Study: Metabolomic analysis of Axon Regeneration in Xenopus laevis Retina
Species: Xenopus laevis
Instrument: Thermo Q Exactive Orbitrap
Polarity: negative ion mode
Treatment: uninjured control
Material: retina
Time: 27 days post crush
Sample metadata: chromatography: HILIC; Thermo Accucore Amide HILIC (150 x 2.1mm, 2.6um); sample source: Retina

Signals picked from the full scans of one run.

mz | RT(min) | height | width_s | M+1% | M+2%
91.0024 | 0.10 | 2.4e6 | 10 | 2 | 1
132.8667 | 0.10 | 2.2e6 | 4 | - | -
160.8411 | 0.10 | 4.1e5 | 3 | - | -
190.9278 | 0.10 | 1.9e5 | 7 | - | -
187.8603 | 0.10 | 1.1e5 | 5 | - | -
218.0931 | 0.10 | 1.0e5 | 5 | - | -
221.8001 | 0.10 | 1.0e5 | 6 | - | -
138.8591 | 0.10 | 9.6e4 | 4 | - | -
170.8700 | 0.10 | 7.8e4 | 7 | - | -
189.9309 | 0.10 | 3.9e4 | 7 | - | -
91.0024 | 0.13 | 9.4e5 | 4 | 5 | 2
172.0872 | 0.15 | 1.0e6 | 6 | 10 | -
134.8640 | 0.15 | 9.0e5 | 7 | - | -
160.8411 | 0.15 | 6.1e5 | 4 | 3 | 94
136.8620 | 0.15 | 5.2e5 | 7 | - | -
195.8102 | 0.15 | 2.9e5 | 4 | 3 | -
155.8732 | 0.15 | 2.1e5 | 5 | - | -
208.0642 | 0.15 | 1.7e5 | 7 | - | -
136.8609 | 0.15 | 1.7e5 | 7 | - | -
164.8352 | 0.15 | 1.6e5 | 6 | - | -
187.8603 | 0.15 | 1.2e5 | 5 | 2 | 72
235.0834 | 0.15 | 1.1e5 | 6 | 11 | -
180.8989 | 0.15 | 7.8e4 | 7 | - | -
157.8714 | 0.15 | 6.9e4 | 6 | - | -
210.0612 | 0.15 | 5.0e4 | 12 | - | -
180.9723 | 0.15 | 4.9e4 | 6 | - | -
139.0009 | 0.15 | 4.2e4 | 5 | - | -
172.8671 | 0.15 | 4.0e4 | 6 | - | -
158.8458 | 0.15 | 4.0e4 | 6 | - | -
146.9376 | 0.15 | 3.7e4 | 7 | - | -
305.9633 | 0.15 | 3.6e4 | 6 | - | -
307.9607 | 0.15 | 3.5e4 | 6 | 14 | 36
157.8702 | 0.15 | 3.5e4 | 7 | - | -
158.9901 | 0.17 | 6.1e4 | 15 | - | -
112.9844 | 0.31 | 8.1e5 | 14 | - | -
91.0023 | 0.33 | 1.0e6 | 6 | - | -
134.8639 | 0.33 | 5.3e5 | 5 | - | -
136.8620 | 0.33 | 1.9e5 | 7 | - | -
155.8732 | 0.33 | 9.6e4 | 5 | - | -
221.8001 | 0.34 | 8.1e4 | 7 | - | -
91.0023 | 0.38 | 8.9e5 | 6 | 0 | 2
132.8667 | 0.40 | 1.3e6 | 15 | - | -
155.8732 | 0.40 | 1.2e5 | 9 | - | -
190.9278 | 0.40 | 7.7e4 | 7 | - | -
92.0057 | 0.40 | 6.9e4 | 4 | - | -
187.8603 | 0.40 | 6.8e4 | 12 | - | -
91.0024 | 0.41 | 1.7e6 | 3 | 0 | -
80.9735 | 0.41 | 1.5e5 | 5 | 1 | 39
158.9901 | 0.41 | 7.3e4 | 7 | - | -
112.9844 | 0.43 | 7.3e5 | 7 | - | -
221.8001 | 0.50 | 1.2e5 | 4 | - | -
190.9278 | 0.52 | 9.2e4 | 5 | - | -
132.8667 | 0.54 | 1.8e6 | 8 | - | -
112.9844 | 0.54 | 7.8e5 | 3 | - | -
158.9901 | 0.54 | 7.3e4 | 5 | - | -
138.8591 | 0.54 | 6.7e4 | 6 | - | -
91.0024 | 0.55 | 1.7e6 | 4 | 3 | 1
134.8639 | 0.55 | 6.5e5 | 4 | - | -
80.9735 | 0.55 | 1.2e5 | 4 | - | -
91.0024 | 0.59 | 1.9e6 | 4 | 2 | 1
134.8641 | 0.59 | 1.5e6 | 9 | - | -
112.9844 | 0.59 | 1.0e6 | 12 | - | -
136.8620 | 0.59 | 4.4e5 | 9 | - | -
160.8411 | 0.59 | 4.3e5 | 9 | 3 | 95
195.8102 | 0.59 | 2.5e5 | 9 | - | -
155.8732 | 0.59 | 1.7e5 | 7 | - | -
80.9735 | 0.59 | 1.6e5 | 9 | - | -
164.8352 | 0.59 | 1.3e5 | 9 | - | -
221.8001 | 0.59 | 1.2e5 | 6 | - | -
223.7982 | 0.59 | 1.2e5 | 10 | - | -
190.9278 | 0.59 | 1.1e5 | 4 | - | -
218.0931 | 0.59 | 1.0e5 | 8 | 11 | -
187.8603 | 0.59 | 9.3e4 | 8 | 2 | -
158.9901 | 0.59 | 9.0e4 | 5 | - | -
235.0834 | 0.59 | 8.6e4 | 10 | 10 | -
173.0905 | 0.59 | 7.9e4 | 9 | 6 | -
138.8591 | 0.59 | 7.5e4 | 3 | - | -
165.0003 | 0.59 | 6.5e4 | 10 | - | -
225.7954 | 0.59 | 6.3e4 | 10 | 6 | 24
157.8714 | 0.59 | 6.0e4 | 9 | - | -
170.8700 | 0.59 | 5.1e4 | 9 | - | -
180.9723 | 0.59 | 5.0e4 | 9 | 3 | -
157.8702 | 0.59 | 3.6e4 | 8 | - | -
305.9632 | 0.59 | 3.6e4 | 9 | - | -
82.9706 | 0.61 | 5.0e4 | 23 | - | -
195.8102 | 0.66 | 1.4e5 | 5 | - | -
132.8667 | 0.67 | 1.8e6 | 5 | - | -
134.8642 | 0.67 | 1.6e6 | 4 | - | -
160.8412 | 0.67 | 4.6e5 | 6 | - | -
162.8382 | 0.67 | 4.6e5 | 6 | - | -
221.8001 | 0.67 | 1.4e5 | 6 | 2 | -
190.9278 | 0.67 | 1.1e5 | 6 | - | -
158.9901 | 0.67 | 7.4e4 | 9 | - | -
189.8574 | 0.67 | 7.0e4 | 6 | - | -
180.8989 | 0.67 | 5.5e4 | 5 | - | -
180.9723 | 0.67 | 4.6e4 | 5 | - | -
305.9633 | 0.67 | 3.5e4 | 6 | - | -
187.8603 | 0.71 | 5.0e4 | 6 | - | -
80.9735 | 0.76 | 1.2e5 | 4 | - | -
91.0023 | 0.78 | 2.8e5 | 6 | - | -
91.0024 | 0.81 | 9.9e5 | 4 | - | -
91.0024 | 0.85 | 7.1e5 | 9 | - | -
132.8668 | 0.85 | 5.7e5 | 13 | - | -
190.9278 | 0.85 | 7.0e4 | 5 | - | -
180.9723 | 0.85 | 4.1e4 | 6 | - | -
137.0081 | 0.85 | 4.0e4 | 4 | - | -
173.0905 | 0.85 | 3.8e4 | 8 | - | -
158.8458 | 0.85 | 3.5e4 | 4 | - | -
193.8149 | 0.92 | 6.5e4 | 4 | - | -
160.8411 | 0.94 | 1.0e6 | 4 | - | -
158.8458 | 0.94 | 7.1e4 | 7 | - | -
189.8574 | 0.94 | 6.3e4 | 12 | - | -
180.9723 | 0.94 | 4.1e4 | 4 | - | -
166.8323 | 0.94 | 3.8e4 | 14 | - | -
172.8671 | 0.94 | 3.6e4 | 4 | - | -
91.0024 | 0.97 | 9.3e5 | 6 | - | -
160.8413 | 0.97 | 8.8e5 | 5 | - | -
190.9279 | 0.97 | 7.4e4 | 5 | 3 | -
112.9844 | 0.99 | 1.4e6 | 7 | - | -
91.0024 | 1.01 | 2.8e5 | 4 | - | -
164.8352 | 1.04 | 3.2e5 | 13 | 2 | -
134.8638 | 1.04 | 2.2e5 | 7 | - | -
187.8603 | 1.04 | 1.1e5 | 6 | - | -
205.8391 | 1.04 | 1.1e5 | 14 | - | -
207.8362 | 1.04 | 1.1e5 | 14 | - | -
155.8732 | 1.04 | 6.2e4 | 9 | - | -
170.8700 | 1.04 | 6.1e4 | 13 | - | -
190.9278 | 1.04 | 6.1e4 | 4 | - | -
158.8458 | 1.04 | 5.5e4 | 6 | - | -
193.8150 | 1.04 | 5.4e4 | 7 | - | -
180.9723 | 1.04 | 4.1e4 | 4 | - | -
160.8414 | 1.06 | 7.4e5 | 4 | - | -
158.9901 | 1.08 | 1.7e5 | 6 | - | -
112.9844 | 1.09 | 1.7e6 | 8 | 2 | -
91.0024 | 1.09 | 1.7e6 | 7 | 0 | 1
193.8149 | 1.09 | 6.6e4 | 6 | - | -
92.0058 | 1.09 | 3.5e4 | 4 | - | -
91.0024 | 1.13 | 5.8e5 | 4 | 0 | 2
160.8412 | 1.16 | 8.8e5 | 4 | - | -
164.8352 | 1.16 | 2.7e5 | 4 | - | -
187.8603 | 1.16 | 1.6e5 | 4 | - | -
190.9278 | 1.16 | 6.7e4 | 4 | - | -
155.8732 | 1.16 | 6.2e4 | 4 | - | -
255.8220 | 1.16 | 4.3e4 | 4 | - | -
257.8191 | 1.16 | 3.9e4 | 4 | - | -
187.8606 | 1.22 | 5.3e4 | 6 | - | -
91.0024 | 1.25 | 1.3e6 | 8 | 0 | 1
164.8352 | 1.25 | 1.4e5 | 4 | - | -
193.8149 | 1.25 | 5.8e4 | 8 | - | -
82.9706 | 1.25 | 3.8e4 | 7 | - | -
158.9901 | 1.29 | 1.8e5 | 14 | 3 | 1
214.8795 | 1.29 | 7.6e4 | 3 | - | -
92.0058 | 1.29 | 4.2e4 | 5 | - | -
112.9844 | 1.30 | 1.6e6 | 8 | - | -
132.8668 | 1.30 | 4.8e5 | 8 | - | -
160.8411 | 1.30 | 3.1e5 | 4 | - | -
134.8639 | 1.30 | 2.7e5 | 12 | - | -
164.8352 | 1.30 | 9.9e4 | 4 | - | -
155.8732 | 1.30 | 8.0e4 | 9 | - | -
190.9278 | 1.30 | 5.0e4 | 4 | 3 | 11
136.8609 | 1.30 | 4.3e4 | 10 | - | -
180.9723 | 1.30 | 3.8e4 | 4 | - | -
214.8795 | 1.32 | 2.5e5 | 4 | - | -
216.8766 | 1.32 | 7.9e4 | 5 | - | -
112.9844 | 1.37 | 8.0e5 | 5 | - | -
193.8150 | 1.37 | 5.2e4 | 9 | - | -
91.0024 | 1.43 | 5.2e5 | 12 | - | -
224.8265 | 1.43 | 5.1e4 | 7 | - | -
158.9901 | 1.48 | 9.8e4 | 8 | - | -
164.8352 | 1.48 | 4.4e4 | 9 | - | -
107.9926 | 1.48 | 4.0e4 | 9 | - | -
112.9844 | 1.51 | 1.1e6 | 8 | - | -
91.0024 | 1.51 | 4.9e5 | 5 | - | -
189.8574 | 1.51 | 3.6e5 | 8 | - | -
241.8988 | 1.51 | 1.9e5 | 15 | 2 | 35
193.8149 | 1.51 | 9.0e4 | 9 | - | -
165.0003 | 1.51 | 5.3e4 | 15 | - | -
146.9650 | 1.51 | 4.3e4 | 12 | - | -
198.8078 | 1.51 | 4.1e4 | 9 | 4 | 58
91.0024 | 1.56 | 9.9e5 | 4 | 5 | 2
162.8382 | 1.56 | 1.6e5 | 4 | - | -
221.8001 | 1.56 | 4.6e4 | 20 | - | -
134.8639 | 1.58 | 3.3e5 | 14 | - | -
136.8619 | 1.58 | 1.5e5 | 14 | - | -
114.0162 | 1.58 | 4.3e4 | 8 | - | -
91.0024 | 1.60 | 2.2e6 | 4 | 2 | 1
107.9926 | 1.60 | 6.4e4 | 7 | - | -
212.8842 | 1.60 | 3.7e4 | 8 | - | -
91.0024 | 1.63 | 1.4e6 | 5 | 3 | 1
197.8073 | 1.65 | 1.9e6 | 19 | 2 | 46
195.8102 | 1.65 | 1.4e6 | 19 | 2 | -
112.9844 | 1.65 | 1.2e6 | 8 | - | -
91.0024 | 1.65 | 1.1e6 | 5 | - | -
132.8668 | 1.65 | 8.5e5 | 9 | - | -
187.8603 | 1.65 | 8.1e5 | 8 | 3 | 63
214.8795 | 1.65 | 6.0e5 | 14 | 3 | 32
160.8412 | 1.65 | 3.0e5 | 7 | 3 | 102
235.0834 | 1.65 | 2.9e5 | 15 | 11 | 1
136.8616 | 1.65 | 1.9e5 | 4 | - | -
201.8015 | 1.65 | 1.8e5 | 31 | - | -
155.8732 | 1.65 | 1.1e5 | 15 | - | -
222.8294 | 1.65 | 9.3e4 | 16 | - | -
193.8150 | 1.65 | 8.5e4 | 7 | - | -
191.8545 | 1.65 | 8.1e4 | 13 | 2 | -
190.9279 | 1.65 | 7.7e4 | 7 | 4 | 8
205.8392 | 1.65 | 7.7e4 | 8 | - | -
207.8363 | 1.65 | 7.3e4 | 8 | - | -
221.8001 | 1.65 | 6.7e4 | 15 | - | -
218.0931 | 1.65 | 6.5e4 | 8 | - | -
165.0003 | 1.65 | 6.1e4 | 7 | - | -
185.8650 | 1.65 | 5.1e4 | 4 | - | -
255.8221 | 1.65 | 4.6e4 | 13 | - | -
180.9724 | 1.65 | 4.4e4 | 8 | - | -
257.8192 | 1.65 | 4.2e4 | 13 | - | -
138.8591 | 1.65 | 3.5e4 | 10 | - | -
212.9787 | 1.67 | 4.0e4 | 27 | - | -
160.8415 | 1.70 | 9.0e4 | 7 | - | -
136.8620 | 1.79 | 1.6e5 | 7 | - | -
136.8609 | 1.79 | 5.5e4 | 7 | - | -
190.9278 | 1.79 | 4.4e4 | 9 | 3 | -
180.9723 | 1.79 | 3.8e4 | 4 | - | -
114.0162 | 1.79 | 3.5e4 | 6 | - | -
162.8382 | 1.84 | 2.3e5 | 10 | - | -
155.8732 | 1.84 | 9.3e4 | 9 | - | -
193.8150 | 1.84 | 6.6e4 | 13 | - | -
91.0024 | 1.88 | 2.2e6 | 5 | 2 | -
221.8001 | 1.88 | 8.6e4 | 4 | - | -
212.9787 | 1.88 | 5.3e4 | 13 | - | -
112.9844 | 1.90 | 1.1e6 | 6 | - | -
134.8639 | 1.90 | 3.3e5 | 13 | - | -
187.8603 | 1.90 | 3.1e5 | 6 | - | -
235.0834 | 1.90 | 1.9e5 | 12 | - | -
189.8574 | 1.90 | 1.7e5 | 4 | - | -
136.8619 | 1.90 | 1.5e5 | 4 | - | -
80.9735 | 1.90 | 1.2e5 | 6 | - | -
218.0931 | 1.90 | 6.9e4 | 14 | - | -
82.9706 | 1.90 | 4.5e4 | 5 | - | -
107.9926 | 1.90 | 4.2e4 | 8 | - | -
91.0024 | 1.91 | 2.4e6 | 4 | 2 | -
112.9844 | 2.00 | 1.3e6 | 15 | - | -
134.8643 | 2.00 | 3.3e5 | 12 | - | -
158.9902 | 2.00 | 1.2e5 | 44 | - | -
165.0003 | 2.00 | 8.0e4 | 16 | 4 | -
212.9787 | 2.00 | 6.5e4 | 30 | - | -
82.9706 | 2.00 | 4.5e4 | 6 | - | -
139.0009 | 2.00 | 3.8e4 | 6 | - | -
132.8668 | 2.02 | 8.9e5 | 6 | - | -
160.8412 | 2.02 | 3.4e5 | 3 | 3 | -
136.8620 | 2.02 | 2.3e5 | 6 | - | -
189.8574 | 2.02 | 2.0e5 | 5 | 2 | -
221.8002 | 2.02 | 1.4e5 | 13 | - | -
155.8732 | 2.02 | 1.3e5 | 8 | - | -
164.8353 | 2.02 | 1.1e5 | 4 | - | -
190.9279 | 2.02 | 7.9e4 | 4 | - | -
157.8714 | 2.02 | 5.6e4 | 5 | - | -
287.0844 | 2.02 | 4.8e4 | 18 | 4 | -
138.8591 | 2.02 | 4.0e4 | 4 | - | -
164.8352 | 2.09 | 3.7e4 | 4 | - | -
91.0024 | 2.16 | 2.8e6 | 5 | 0 | 1
92.0058 | 2.16 | 6.0e4 | 6 | - | -
107.9926 | 2.16 | 4.6e4 | 7 | - | -
91.0023 | 2.18 | 1.2e6 | 4 | 0 | 2
160.8411 | 2.18 | 2.3e5 | 5 | - | -
241.7577 | 2.18 | 1.0e5 | 14 | 2 | 65
239.7601 | 2.19 | 6.3e4 | 14 | - | -
91.0024 | 2.21 | 2.3e6 | 5 | - | -
80.9736 | 2.21 | 1.2e5 | 10 | - | -
218.0931 | 2.21 | 8.8e4 | 7 | - | -
164.8353 | 2.21 | 7.1e4 | 7 | - | -
82.9528 | 2.21 | 5.1e4 | 16 | - | -
82.9706 | 2.21 | 4.4e4 | 10 | - | -
221.8002 | 2.23 | 8.2e4 | 6 | - | -
132.8668 | 2.26 | 8.3e5 | 6 | - | -
160.8412 | 2.26 | 4.0e5 | 6 | 2 | 96
134.8639 | 2.26 | 3.0e5 | 12 | - | -
136.8620 | 2.26 | 2.1e5 | 6 | - | -
178.8147 | 2.26 | 2.1e5 | 10 | - | -
235.0835 | 2.26 | 1.7e5 | 9 | - | -
187.8604 | 2.26 | 1.6e5 | 10 | - | -
176.8166 | 2.26 | 1.5e5 | 10 | - | -
164.8353 | 2.26 | 1.2e5 | 3 | 2 | 10
173.0906 | 2.26 | 1.1e5 | 9 | 5 | -
190.9279 | 2.26 | 6.9e4 | 9 | - | -
180.8116 | 2.26 | 4.8e4 | 10 | - | -
157.8714 | 2.26 | 4.6e4 | 8 | - | -
255.8221 | 2.26 | 4.5e4 | 8 | - | -
180.9724 | 2.26 | 4.4e4 | 3 | - | -
257.8192 | 2.26 | 4.3e4 | 8 | - | -
137.0081 | 2.26 | 4.2e4 | 4 | - | -
186.0013 | 2.26 | 4.0e4 | 3 | - | -
180.8128 | 2.26 | 3.9e4 | 10 | - | -
91.0024 | 2.37 | 4.7e5 | 6 | - | -
112.9844 | 2.38 | 1.1e6 | 15 | - | -
134.8641 | 2.38 | 5.0e5 | 4 | - | -
223.7982 | 2.38 | 2.6e5 | 4 | 2 | 46
136.8620 | 2.38 | 2.1e5 | 7 | - | -
187.8604 | 2.38 | 1.8e5 | 4 | - | -
173.0906 | 2.38 | 1.2e5 | 9 | - | -
189.8575 | 2.38 | 1.2e5 | 4 | - | -
164.8353 | 2.38 | 9.8e4 | 4 | - | -
190.9279 | 2.38 | 9.7e4 | 3 | - | -
158.9901 | 2.38 | 9.1e4 | 13 | - | -
136.8609 | 2.38 | 6.0e4 | 7 | - | -
267.7482 | 2.38 | 5.3e4 | 6 | - | -
123.9009 | 2.38 | 4.3e4 | 4 | - | -
186.0013 | 2.38 | 4.1e4 | 4 | - | -
269.7461 | 2.38 | 3.6e4 | 5 | - | -
91.0024 | 2.45 | 1.3e6 | 6 | - | -
82.9528 | 2.47 | 5.6e4 | 5 | - | -
221.8002 | 2.49 | 2.1e5 | 10 | - | -
186.0013 | 2.49 | 5.4e4 | 5 | - | -
91.0024 | 2.52 | 3.1e6 | 4 | 2 | 1
112.9844 | 2.52 | 1.6e6 | 8 | - | -
132.8668 | 2.52 | 1.0e6 | 3 | - | -
134.8639 | 2.52 | 5.1e5 | 6 | - | -
160.8412 | 2.52 | 4.4e5 | 5 | 2 | 93
136.8620 | 2.52 | 2.9e5 | 4 | - | -
134.8645 | 2.52 | 2.6e5 | 17 | - | -
218.0931 | 2.52 | 2.4e5 | 29 | 12 | -
235.0835 | 2.52 | 2.0e5 | 6 | - | -
155.8732 | 2.52 | 1.8e5 | 7 | 2 | 32
187.8604 | 2.52 | 1.6e5 | 6 | 3 | -
164.8353 | 2.52 | 1.3e5 | 6 | 2 | 11
80.9736 | 2.52 | 1.1e5 | 17 | - | -
82.9528 | 2.52 | 1.1e5 | 6 | - | -
190.9279 | 2.52 | 1.0e5 | 5 | - | -
176.8166 | 2.52 | 9.6e4 | 6 | - | -
136.8609 | 2.52 | 8.9e4 | 3 | - | -
165.0004 | 2.52 | 8.3e4 | 8 | - | -
180.9723 | 2.52 | 6.8e4 | 4 | 4 | -
137.0081 | 2.52 | 4.9e4 | 4 | - | -
128.9585 | 2.52 | 4.7e4 | 4 | - | -
148.0064 | 2.52 | 4.5e4 | 5 | - | -
123.9010 | 2.52 | 4.2e4 | 7 | - | -
421.2269 | 2.52 | 4.1e4 | 5 | - | -
180.8989 | 2.52 | 3.7e4 | 7 | - | -
214.1345 | 2.52 | 3.7e4 | 15 | - | -
162.9815 | 2.52 | 3.5e4 | 60 | - | -
92.0057 | 2.54 | 4.4e4 | 4 | - | -
91.0024 | 2.61 | 1.7e6 | 7 | - | -
91.0024 | 2.65 | 1.5e6 | 4 | 3 | -
134.8641 | 2.65 | 2.8e5 | 7 | - | -
82.9528 | 2.65 | 8.9e4 | 5 | - | -
165.0004 | 2.65 | 5.1e4 | 6 | - | -
112.9844 | 2.66 | 1.2e6 | 5 | - | -
160.8412 | 2.66 | 2.6e5 | 5 | - | -
136.8620 | 2.66 | 1.2e5 | 8 | - | -
164.8353 | 2.66 | 7.2e4 | 9 | - | -
137.0081 | 2.66 | 5.4e4 | 3 | - | -
180.9724 | 2.66 | 4.8e4 | 5 | - | -
84.9499 | 2.66 | 4.1e4 | 13 | - | -
248.9604 | 2.66 | 3.9e4 | 4 | - | -
189.8574 | 2.66 | 3.6e4 | 4 | - | -
91.0024 | 2.68 | 2.2e6 | 4 | 2 | -
112.9844 | 2.77 | 1.1e6 | 9 | - | -
158.9902 | 2.77 | 9.5e4 | 6 | - | -
137.0082 | 2.77 | 5.8e4 | 4 | - | -
112.9844 | 2.80 | 1.4e6 | 7 | - | -
160.8412 | 2.80 | 2.4e5 | 6 | - | -
162.8383 | 2.80 | 1.4e5 | 6 | - | -
193.8150 | 2.80 | 8.2e4 | 22 | - | -
172.0872 | 2.82 | 1.9e6 | 23 | 10 | -
91.0024 | 2.82 | 1.8e6 | 7 | - | -
286.0810 | 2.82 | 5.6e5 | 22 | 13 | 1
132.8668 | 2.82 | 3.4e5 | 22 | - | -
208.0642 | 2.82 | 2.2e5 | 38 | - | -
256.0495 | 2.82 | 2.1e5 | 23 | - | -
134.8639 | 2.82 | 2.0e5 | 12 | - | -
134.8649 | 2.82 | 1.3e5 | 12 | - | -
158.9902 | 2.82 | 1.1e5 | 9 | - | -
164.8353 | 2.82 | 7.5e4 | 8 | - | -
210.0613 | 2.82 | 7.2e4 | 37 | - | -
258.0466 | 2.82 | 6.4e4 | 23 | - | -
135.0302 | 2.82 | 6.3e4 | 5 | 6 | -
165.0004 | 2.82 | 6.0e4 | 8 | - | -
257.8192 | 2.82 | 5.6e4 | 12 | - | -
255.8221 | 2.82 | 5.2e4 | 12 | - | -
205.8392 | 2.82 | 4.9e4 | 24 | - | -
84.9499 | 2.82 | 4.9e4 | 6 | - | -
190.9279 | 2.82 | 4.7e4 | 6 | - | -
207.8363 | 2.82 | 4.5e4 | 6 | - | -
214.1345 | 2.82 | 4.2e4 | 13 | 12 | -
186.1030 | 2.82 | 3.6e4 | 13 | - | -
189.8574 | 2.82 | 3.5e4 | 7 | - | -
135.0302 | 2.86 | 4.5e4 | 6 | 8 | -
162.8382 | 2.91 | 2.4e5 | 16 | - | -
212.9787 | 2.91 | 7.2e4 | 23 | 5 | -
162.9815 | 2.91 | 4.1e4 | 42 | 4 | -
112.9844 | 2.93 | 1.3e6 | 5 | 0 | -
199.8044 | 2.93 | 9.0e5 | 27 | - | -
193.8150 | 2.93 | 9.8e4 | 21 | - | -
164.8353 | 2.93 | 6.3e4 | 7 | - | -
198.8079 | 2.93 | 4.4e4 | 26 | - | -
155.8732 | 2.93 | 4.3e4 | 5 | - | -
244.9853 | 2.93 | 3.9e4 | 55 | - | -
112.9844 | 2.96 | 9.3e5 | 6 | 0 | -
91.0024 | 2.98 | 1.7e6 | 5 | - | -
84.9499 | 2.98 | 4.9e4 | 6 | - | -
197.8073 | 3.05 | 2.0e6 | 27 | - | -
195.8103 | 3.05 | 1.5e6 | 26 | 2 | 1
